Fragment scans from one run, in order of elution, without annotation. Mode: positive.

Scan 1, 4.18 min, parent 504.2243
[
148.984 / 100
321.128 / 7
365.106 / 19
417.289 / 3
423.715 / 2
424.359 / 3
486.191 / 10
487.149 / 48
]

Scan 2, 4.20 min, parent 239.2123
[
87.920 / 4
89.072 / 5
100.113 / 7
112.069 / 39
133.113 / 11
157.095 / 100
177.127 / 6
203.187 / 3
221.136 / 13
]

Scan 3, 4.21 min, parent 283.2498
[
116.071 / 100
194.010 / 25
248.246 / 3
266.257 / 3
]

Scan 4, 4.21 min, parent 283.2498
[
116.035 / 100
133.045 / 2
177.147 / 3
193.936 / 8
201.094 / 2
247.155 / 4
248.197 / 15
251.123 / 4
265.159 / 15
266.200 / 24
]

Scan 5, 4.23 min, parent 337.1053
[
103.060 / 55
147.101 / 12
173.151 / 45
187.122 / 12
217.169 / 20
231.215 / 12
235.211 / 58
253.064 / 63
273.185 / 17
277.187 / 26
295.223 / 13
301.295 / 14
309.082 / 14
319.328 / 100
]

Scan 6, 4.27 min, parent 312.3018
[
88.045 / 85
126.164 / 6
144.002 / 6
211.045 / 7
254.235 / 12
266.280 / 8
267.133 / 10
270.269 / 6
276.136 / 6
277.103 / 7
280.128 / 8
284.221 / 12
294.266 / 100
295.207 / 38
]

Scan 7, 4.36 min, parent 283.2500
[
117.142 / 9
133.152 / 5
141.141 / 4
179.203 / 5
195.184 / 4
200.182 / 4
224.262 / 7
239.240 / 4
248.298 / 10
249.249 / 23
252.317 / 12
265.274 / 6
266.121 / 100
267.246 / 61
]

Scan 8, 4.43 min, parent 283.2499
[
110.094 / 5
116.146 / 5
133.053 / 6
150.080 / 5
177.206 / 13
178.180 / 4
213.137 / 5
223.222 / 6
241.268 / 5
247.245 / 11
248.241 / 50
251.126 / 9
265.227 / 47
266.254 / 100
]

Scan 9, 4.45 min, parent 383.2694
[
117.116 / 100
163.084 / 3
173.107 / 6
185.124 / 3
201.018 / 12
233.130 / 2
247.173 / 8
277.229 / 5
291.065 / 2
321.242 / 13
325.045 / 3
355.221 / 4
365.351 / 15
366.282 / 4
]

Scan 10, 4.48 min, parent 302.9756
[
72.083 / 36
123.119 / 7
156.188 / 6
178.069 / 6
189.137 / 6
193.193 / 11
205.159 / 6
225.244 / 7
243.191 / 10
257.197 / 58
267.083 / 12
284.237 / 13
285.183 / 100
286.212 / 8
]

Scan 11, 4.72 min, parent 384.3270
[
105.053 / 80
131.109 / 23
143.056 / 53
157.133 / 32
163.177 / 30
241.176 / 30
247.274 / 48
253.166 / 42
257.282 / 90
314.265 / 100
322.195 / 62
335.391 / 56
366.204 / 56
367.189 / 83
]

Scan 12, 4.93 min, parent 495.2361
[
199.085 / 8
219.117 / 10
227.234 / 20
359.346 / 15
383.205 / 12
412.302 / 11
433.838 / 11
435.206 / 18
437.095 / 9
439.304 / 75
477.214 / 23
478.515 / 16
486.764 / 10
495.238 / 100
]

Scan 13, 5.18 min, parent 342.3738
[
116.031 / 12
200.079 / 11
202.258 / 11
243.275 / 22
244.207 / 11
257.100 / 23
260.201 / 23
274.257 / 15
286.131 / 14
307.264 / 43
310.250 / 20
315.131 / 44
324.243 / 100
325.274 / 40
]

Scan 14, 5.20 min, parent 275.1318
[
172.970 / 100
200.976 / 22
215.058 / 61
241.890 / 3
242.964 / 28
]

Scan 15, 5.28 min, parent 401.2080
[
189.102 / 7
255.109 / 11
265.152 / 9
301.321 / 7
302.207 / 6
312.174 / 10
313.237 / 13
316.083 / 6
341.223 / 13
343.213 / 32
357.313 / 15
365.422 / 45
383.241 / 100
384.318 / 6
]

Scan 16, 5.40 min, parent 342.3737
[
160.166 / 13
192.084 / 20
206.959 / 29
215.230 / 91
216.065 / 10
239.254 / 48
264.271 / 31
285.042 / 33
300.050 / 45
306.167 / 100
314.347 / 46
324.328 / 93
325.208 / 80
]

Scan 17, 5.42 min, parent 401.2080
[
99.081 / 8
196.105 / 9
251.260 / 9
253.235 / 10
263.099 / 13
265.180 / 9
295.251 / 28
301.238 / 22
312.052 / 12
343.190 / 18
365.144 / 28
383.291 / 100
384.116 / 11
392.766 / 14
]

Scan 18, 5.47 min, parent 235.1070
[
81.067 / 4
148.996 / 18
152.134 / 9
153.143 / 19
161.131 / 7
189.219 / 6
191.192 / 4
194.045 / 100
205.216 / 8
207.248 / 13
]

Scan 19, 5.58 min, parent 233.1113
[
107.128 / 58
108.048 / 33
135.155 / 26
150.959 / 76
163.211 / 22
172.997 / 88
177.174 / 43
187.096 / 26
188.932 / 13
190.989 / 75
200.941 / 15
205.252 / 21
215.042 / 100
217.931 / 90
]

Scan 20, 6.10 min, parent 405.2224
[
227.266 / 3
252.060 / 3
285.193 / 4
299.071 / 3
306.334 / 9
327.107 / 100
328.275 / 6
341.282 / 3
347.142 / 15
363.961 / 4
369.145 / 6
387.237 / 22
388.299 / 8
396.411 / 39
]

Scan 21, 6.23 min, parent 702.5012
[
227.139 / 22
684.887 / 10
685.697 / 100
]

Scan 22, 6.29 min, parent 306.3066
[
91.083 / 14
92.051 / 7
212.259 / 50
213.240 / 100
214.198 / 3
]

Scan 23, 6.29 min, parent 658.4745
[
227.191 / 49
359.218 / 4
641.407 / 100
642.011 / 78
]

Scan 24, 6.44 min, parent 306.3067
[
92.058 / 7
212.209 / 48
213.175 / 100
]

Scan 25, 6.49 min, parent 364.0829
[
105.128 / 56
126.065 / 57
260.061 / 86
265.304 / 21
281.043 / 21
282.163 / 61
286.133 / 49
290.322 / 54
307.247 / 30
318.233 / 45
321.214 / 31
322.268 / 73
345.329 / 61
346.235 / 100
]

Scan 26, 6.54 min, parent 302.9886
[
109.121 / 2
151.151 / 3
179.111 / 3
223.140 / 40
224.083 / 100
225.106 / 17
233.154 / 5
247.165 / 4
257.178 / 36
267.216 / 7
271.070 / 4
275.338 / 3
284.073 / 3
285.212 / 19
]

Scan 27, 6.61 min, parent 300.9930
[
145.065 / 5
223.113 / 100
300.993 / 54
]

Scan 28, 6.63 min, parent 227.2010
[
89.104 / 7
95.119 / 15
99.075 / 14
108.970 / 21
129.026 / 6
133.105 / 17
145.055 / 7
181.107 / 17
182.119 / 7
183.136 / 9
191.152 / 15
199.057 / 6
209.160 / 100
209.952 / 14
]

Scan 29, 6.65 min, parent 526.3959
[
227.181 / 24
385.272 / 100
508.521 / 19
509.388 / 96
]

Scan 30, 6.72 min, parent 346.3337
[
81.063 / 8
83.069 / 5
95.098 / 10
97.124 / 6
121.027 / 23
135.117 / 27
136.066 / 5
149.186 / 11
150.145 / 5
163.167 / 9
181.223 / 5
254.273 / 63
272.281 / 100
328.269 / 22
]

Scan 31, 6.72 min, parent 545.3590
[
104.107 / 6
114.985 / 4
117.887 / 3
184.074 / 100
185.078 / 17
186.981 / 4
216.134 / 4
286.796 / 3
299.286 / 4
323.931 / 3
337.888 / 3
402.250 / 10
448.500 / 3
495.488 / 4
]

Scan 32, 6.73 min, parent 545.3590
[
184.059 / 55
185.049 / 10
402.285 / 26
406.290 / 4
424.256 / 6
453.061 / 4
460.374 / 4
463.257 / 10
485.273 / 15
486.428 / 14
487.418 / 14
527.379 / 100
528.292 / 17
536.834 / 8
]

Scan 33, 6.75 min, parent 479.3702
[
187.102 / 31
227.210 / 29
228.217 / 35
311.237 / 18
393.234 / 19
397.253 / 25
401.255 / 19
408.710 / 23
421.284 / 91
422.359 / 19
435.445 / 20
451.401 / 24
461.341 / 48
462.315 / 100
]

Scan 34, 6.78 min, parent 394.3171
[
100.076 / 2
135.952 / 2
151.097 / 4
155.012 / 4
227.201 / 100
291.255 / 3
]

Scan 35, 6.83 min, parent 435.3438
[
227.206 / 6
268.133 / 6
295.235 / 8
296.270 / 11
300.174 / 6
313.213 / 21
329.289 / 8
373.143 / 100
377.174 / 10
379.330 / 8
403.283 / 7
416.353 / 5
417.296 / 38
418.242 / 13
]

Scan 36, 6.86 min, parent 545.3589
[
184.120 / 23
185.122 / 6
443.455 / 11
444.384 / 28
444.993 / 3
468.178 / 3
474.338 / 3
485.394 / 13
502.576 / 2
527.402 / 100
528.343 / 17
]

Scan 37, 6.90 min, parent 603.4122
[
394.046 / 9
464.236 / 17
484.257 / 24
502.294 / 10
512.324 / 12
527.354 / 26
528.366 / 13
532.306 / 17
545.645 / 8
554.294 / 27
571.232 / 20
585.261 / 100
586.304 / 22
594.691 / 15
]

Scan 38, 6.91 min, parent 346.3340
[
81.116 / 3
109.053 / 4
121.116 / 9
135.108 / 5
136.020 / 16
181.157 / 4
217.007 / 47
219.131 / 100
254.297 / 25
270.286 / 4
272.215 / 22
310.300 / 4
328.221 / 14
329.205 / 18
]

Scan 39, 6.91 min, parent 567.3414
[
120.966 / 7
195.004 / 3
204.004 / 4
222.014 / 31
346.334 / 18
448.282 / 11
466.293 / 100
535.305 / 4
567.339 / 18
]

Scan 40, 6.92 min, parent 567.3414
[
221.947 / 18
448.262 / 10
465.460 / 3
466.247 / 100
466.959 / 3
535.289 / 17
549.295 / 36
]

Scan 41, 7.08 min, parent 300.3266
[
299.315 / 1
299.351 / 100
300.145 / 4
300.235 / 1
300.327 / 51
300.354 / 11
]

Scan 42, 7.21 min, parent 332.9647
[
165.979 / 1
166.986 / 28
197.951 / 1
257.021 / 1
332.965 / 100
]

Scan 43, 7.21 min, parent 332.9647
[
91.122 / 26
119.125 / 48
166.928 / 46
167.924 / 18
198.005 / 6
212.210 / 44
213.249 / 19
240.299 / 100
255.002 / 9
257.157 / 18
263.194 / 6
274.027 / 6
296.339 / 4
314.297 / 6
]

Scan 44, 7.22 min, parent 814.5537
[
255.156 / 50
796.599 / 14
797.479 / 100
]

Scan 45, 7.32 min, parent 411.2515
[
88.077 / 15
115.066 / 100
129.997 / 30
147.040 / 27
158.118 / 17
291.167 / 45
304.237 / 11
306.176 / 43
308.319 / 86
353.226 / 13
375.291 / 10
379.279 / 14
392.385 / 29
393.333 / 85
]

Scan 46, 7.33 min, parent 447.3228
[
181.973 / 10
213.230 / 6
281.141 / 10
294.366 / 7
303.091 / 6
323.134 / 9
330.359 / 6
348.714 / 14
395.390 / 7
413.342 / 39
430.273 / 66
431.233 / 86
439.253 / 48
439.904 / 100
]

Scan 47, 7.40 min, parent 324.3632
[
97.029 / 8
175.148 / 8
181.042 / 9
185.069 / 12
222.172 / 12
249.269 / 21
253.225 / 9
278.320 / 18
279.232 / 14
292.240 / 10
296.117 / 31
306.322 / 100
307.237 / 43
315.814 / 10
]

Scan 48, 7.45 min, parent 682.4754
[
255.182 / 28
665.166 / 26
665.778 / 100
]

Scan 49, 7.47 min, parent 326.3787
[
186.222 / 11
326.379 / 100
]

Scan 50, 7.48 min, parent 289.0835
[
71.033 / 9
106.007 / 44
117.147 / 7
151.192 / 7
207.104 / 17
227.219 / 36
229.152 / 11
233.152 / 12
243.153 / 23
253.154 / 89
255.151 / 77
261.069 / 9
271.267 / 100
272.135 / 44
]

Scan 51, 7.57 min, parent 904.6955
[
173.045 / 6
231.034 / 36
233.180 / 7
289.161 / 15
291.019 / 14
347.090 / 9
349.180 / 7
405.404 / 6
463.501 / 5
465.383 / 5
581.367 / 5
599.524 / 5
886.142 / 16
887.431 / 100
]

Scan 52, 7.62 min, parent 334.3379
[
91.070 / 13
92.082 / 6
240.303 / 43
241.268 / 100
242.259 / 5
]

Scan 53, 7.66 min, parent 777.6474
[
332.279 / 100
517.568 / 5
529.314 / 4
563.392 / 9
594.265 / 4
605.641 / 3
642.361 / 4
656.507 / 7
679.986 / 3
683.339 / 4
698.438 / 9
719.742 / 10
759.554 / 15
760.558 / 5
]

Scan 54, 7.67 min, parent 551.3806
[
146.982 / 53
255.232 / 3
256.235 / 3
346.334 / 22
368.317 / 5
492.309 / 100
551.382 / 50
]

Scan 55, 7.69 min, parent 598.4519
[
255.204 / 48
387.251 / 3
580.847 / 20
581.457 / 100
]

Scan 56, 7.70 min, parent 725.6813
[
256.207 / 34
283.327 / 76
284.221 / 26
332.398 / 61
518.359 / 13
522.679 / 34
619.884 / 13
621.622 / 22
622.528 / 11
644.263 / 13
699.163 / 20
707.655 / 100
708.488 / 60
709.109 / 26
]

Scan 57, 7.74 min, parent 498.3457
[
104.098 / 9
105.073 / 3
184.040 / 24
185.069 / 12
186.056 / 7
478.380 / 5
479.393 / 21
480.385 / 100
]

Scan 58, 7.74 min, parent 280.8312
[
145.954 / 43
196.851 / 47
245.229 / 50
263.238 / 100
]

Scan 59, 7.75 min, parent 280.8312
[
109.099 / 5
121.053 / 5
123.141 / 12
133.018 / 13
137.049 / 5
156.177 / 4
184.085 / 3
205.233 / 5
225.136 / 6
239.249 / 6
245.199 / 22
253.173 / 5
263.250 / 100
264.319 / 21
]

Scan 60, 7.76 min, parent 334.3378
[
91.058 / 13
240.272 / 41
241.265 / 100
242.273 / 2
]

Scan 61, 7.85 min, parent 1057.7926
[
104.107 / 48
184.074 / 66
258.111 / 2
511.391 / 13
529.401 / 100
530.404 / 2
]

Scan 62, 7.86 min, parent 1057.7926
[
511.415 / 11
528.552 / 5
529.561 / 100
543.404 / 4
632.443 / 16
]

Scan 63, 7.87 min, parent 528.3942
[
104.107 / 49
184.074 / 100
258.111 / 2
345.328 / 2
510.383 / 10
528.395 / 43
]

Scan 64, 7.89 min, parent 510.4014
[
255.213 / 21
451.398 / 15
452.327 / 76
493.331 / 100
]

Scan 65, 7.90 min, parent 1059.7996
[
104.107 / 73
105.111 / 13
184.074 / 100
185.078 / 16
186.078 / 7
258.111 / 2
511.391 / 7
512.393 / 9
513.397 / 6
529.401 / 50
530.404 / 67
531.407 / 42
]

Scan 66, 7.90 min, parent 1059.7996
[
511.374 / 14
512.414 / 14
513.385 / 4
528.501 / 2
529.438 / 82
530.395 / 100
531.382 / 30
543.412 / 6
544.446 / 8
545.396 / 2
632.450 / 20
633.499 / 29
634.494 / 10
]

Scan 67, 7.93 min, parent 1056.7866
[
104.107 / 72
184.074 / 100
258.111 / 3
510.384 / 9
511.390 / 10
528.395 / 68
529.401 / 69
]

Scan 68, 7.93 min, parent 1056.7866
[
510.332 / 16
511.332 / 15
527.517 / 4
528.378 / 100
529.353 / 95
530.163 / 3
542.368 / 6
543.361 / 7
631.420 / 26
632.426 / 24
]

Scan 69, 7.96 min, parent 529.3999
[
104.107 / 46
105.110 / 9
184.074 / 100
185.078 / 20
258.111 / 2
347.337 / 2
512.394 / 10
]

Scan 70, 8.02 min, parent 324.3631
[
100.117 / 2
184.214 / 100
186.195 / 27
225.187 / 4
254.084 / 2
266.177 / 2
268.152 / 3
278.290 / 2
281.301 / 2
289.293 / 5
296.226 / 3
306.227 / 22
307.314 / 11
]

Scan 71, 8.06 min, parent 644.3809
[
148.984 / 22
461.283 / 100
461.894 / 3
625.526 / 5
627.226 / 94
]

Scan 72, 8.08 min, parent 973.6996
[
346.241 / 12
469.276 / 17
486.362 / 4
487.260 / 100
488.183 / 2
]

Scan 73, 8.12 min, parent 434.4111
[
100.102 / 100
184.140 / 11
268.088 / 5
328.266 / 7
335.409 / 78
364.327 / 5
406.482 / 5
416.305 / 8
417.310 / 12
]

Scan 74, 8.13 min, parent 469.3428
[
105.070 / 51
106.074 / 10
155.011 / 77
156.017 / 8
254.287 / 10
272.297 / 39
308.296 / 13
309.299 / 19
315.340 / 44
346.333 / 11
364.084 / 26
365.087 / 33
380.336 / 11
469.343 / 100
]

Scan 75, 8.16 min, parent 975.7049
[
283.329 / 3
346.325 / 11
347.286 / 14
348.354 / 6
469.296 / 9
470.351 / 19
471.365 / 9
487.280 / 79
488.301 / 100
489.288 / 69
957.944 / 5
958.762 / 7
]

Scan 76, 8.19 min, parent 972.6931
[
265.186 / 2
345.366 / 13
468.371 / 17
469.392 / 16
486.216 / 100
487.286 / 100
488.300 / 3
609.299 / 2
911.544 / 20
954.955 / 4
]

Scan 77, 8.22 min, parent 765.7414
[
198.952 / 6
255.024 / 12
305.156 / 15
326.346 / 100
481.104 / 10
504.936 / 6
675.456 / 4
706.366 / 4
722.067 / 21
723.166 / 8
737.664 / 5
743.432 / 3
747.555 / 16
748.436 / 8
]

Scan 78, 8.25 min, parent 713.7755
[
227.199 / 41
309.265 / 25
328.378 / 100
605.127 / 7
620.287 / 31
632.266 / 18
645.535 / 17
656.337 / 28
695.746 / 71
]

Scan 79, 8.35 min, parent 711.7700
[
256.277 / 9
322.191 / 8
326.401 / 100
327.106 / 12
545.266 / 11
575.263 / 10
597.935 / 13
606.238 / 9
631.620 / 11
651.221 / 12
675.708 / 15
693.566 / 56
694.369 / 16
696.541 / 14
]

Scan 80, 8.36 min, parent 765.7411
[
191.923 / 29
255.164 / 35
326.399 / 75
495.386 / 29
521.237 / 18
595.446 / 17
667.417 / 24
708.311 / 36
722.380 / 22
731.019 / 19
738.352 / 22
747.855 / 100
748.633 / 21
749.566 / 34
]

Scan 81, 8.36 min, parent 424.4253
[
100.070 / 80
105.032 / 14
121.076 / 3
131.009 / 37
145.152 / 4
199.009 / 5
209.101 / 7
225.057 / 11
280.214 / 16
301.123 / 33
329.177 / 2
351.269 / 100
406.343 / 6
407.320 / 6
]

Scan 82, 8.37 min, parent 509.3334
[
145.998 / 2
346.335 / 4
448.283 / 14
466.294 / 100
509.337 / 23
]

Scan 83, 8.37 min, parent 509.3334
[
447.443 / 2
448.249 / 100
453.276 / 2
466.269 / 98
491.272 / 19
]

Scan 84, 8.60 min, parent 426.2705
[
105.046 / 7
106.122 / 5
225.123 / 14
226.111 / 24
227.149 / 19
301.207 / 13
302.202 / 74
303.187 / 100
330.277 / 5
331.256 / 8
408.458 / 5
]

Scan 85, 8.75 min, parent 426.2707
[
100.112 / 3
105.070 / 100
106.073 / 68
107.077 / 11
226.132 / 5
227.136 / 2
282.279 / 3
302.164 / 5
303.167 / 5
308.297 / 3
310.311 / 6
330.196 / 5
331.197 / 11
354.355 / 2
]

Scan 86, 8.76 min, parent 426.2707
[
105.014 / 10
106.031 / 7
225.072 / 13
226.075 / 34
227.054 / 23
301.168 / 20
302.108 / 91
303.090 / 100
330.141 / 5
331.228 / 9
354.366 / 3
366.281 / 2
408.415 / 7
409.307 / 3
]

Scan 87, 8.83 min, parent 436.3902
[
130.005 / 100
172.030 / 11
255.186 / 10
308.288 / 33
335.411 / 18
336.323 / 8
337.355 / 4
354.147 / 4
362.218 / 4
377.224 / 8
378.217 / 6
405.378 / 9
418.141 / 24
419.349 / 29
]

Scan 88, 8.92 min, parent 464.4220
[
129.997 / 4
292.287 / 3
310.259 / 35
446.279 / 100
447.299 / 2
]

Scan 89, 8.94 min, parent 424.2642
[
105.064 / 9
225.084 / 34
301.124 / 100
329.136 / 7
406.352 / 20
]

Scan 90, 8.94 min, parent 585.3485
[
137.823 / 19
227.129 / 10
295.170 / 9
308.261 / 9
313.113 / 47
329.175 / 47
371.269 / 12
372.219 / 13
386.269 / 43
418.122 / 100
527.481 / 9
567.371 / 40
568.388 / 65
576.883 / 10
]

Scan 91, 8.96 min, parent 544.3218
[
283.190 / 17
379.223 / 5
391.164 / 100
391.995 / 5
438.261 / 5
459.207 / 8
484.503 / 7
485.691 / 6
486.435 / 6
514.299 / 16
525.081 / 7
526.317 / 62
527.343 / 22
535.780 / 10
]

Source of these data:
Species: Homo sapiens
MS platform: LTQ Orbitrap Velos
Preparation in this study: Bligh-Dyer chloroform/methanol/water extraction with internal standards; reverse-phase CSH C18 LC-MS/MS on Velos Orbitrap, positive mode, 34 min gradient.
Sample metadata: strain: HEK293T-ACE2; material: cells; treatment: SARS-CoV-2 infection (USA-WA1/2020)
Study: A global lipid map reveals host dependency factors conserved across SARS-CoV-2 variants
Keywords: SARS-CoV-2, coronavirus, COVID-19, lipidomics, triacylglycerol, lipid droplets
